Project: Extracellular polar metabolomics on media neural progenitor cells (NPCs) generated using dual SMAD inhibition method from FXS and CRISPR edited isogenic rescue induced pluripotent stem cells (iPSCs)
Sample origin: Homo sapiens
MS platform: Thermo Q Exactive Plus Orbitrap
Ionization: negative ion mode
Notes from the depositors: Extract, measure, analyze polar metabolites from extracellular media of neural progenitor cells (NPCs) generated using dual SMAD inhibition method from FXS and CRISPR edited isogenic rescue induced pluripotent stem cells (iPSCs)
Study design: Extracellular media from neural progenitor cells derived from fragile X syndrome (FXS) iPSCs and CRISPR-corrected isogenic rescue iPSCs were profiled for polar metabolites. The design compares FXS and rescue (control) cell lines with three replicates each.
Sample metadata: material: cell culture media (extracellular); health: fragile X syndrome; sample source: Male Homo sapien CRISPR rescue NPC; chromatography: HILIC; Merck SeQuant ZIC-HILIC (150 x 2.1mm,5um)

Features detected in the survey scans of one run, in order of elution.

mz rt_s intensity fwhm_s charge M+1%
94.976 384 1.8e5 11 - -
94.984 384 1.5e5 7 - -
116.065 384 1.5e5 13 - -
123.901 384 1.3e5 84 - -
173.056 384 9.1e4 11 - -
76.003 384 6.9e4 9 - -
130.929 384 6.9e4 6 - -
79.956 385 3.1e5 13 - -
148.990 385 1.2e5 41 - -
118.075 385 1.1e5 13 - -
158.126 385 6.7e4 11 - -
142.022 385 6.1e4 6 - -
220.101 385 6.1e4 7 - -
235.121 386 1.7e5 87 - -
74.992 386 9.4e4 27 - -
364.889 386 8.7e4 20 - -
352.064 386 7.3e4 16 - -
149.994 386 6.7e4 13 - -
191.049 386 6.2e4 6 - -
150.041 386 5.9e4 16 - -
290.037 388 7.3e5 15 - -
255.133 388 2.0e5 12 1 19
312.172 388 1.4e5 74 1 12
117.068 388 1.3e5 13 - -
326.188 388 1.3e5 76 - -
313.931 388 1.2e5 31 - -
312.019 388 9.3e4 13 - -
138.055 388 8.1e4 69 - -
292.034 388 7.9e4 14 - -
291.037 388 7.4e4 13 - -
135.970 389 2.5e5 107 - -
109.028 389 1.0e5 58 - -
152.001 391 7.3e5 56 - -
133.051 391 6.7e5 6 - -
140.071 391 2.3e5 100 - -
187.097 391 2.2e5 21 - -
108.055 391 2.0e5 13 - -
154.086 391 1.8e5 24 - -
146.054 391 1.6e5 11 - -
138.030 391 1.5e5 14 - -
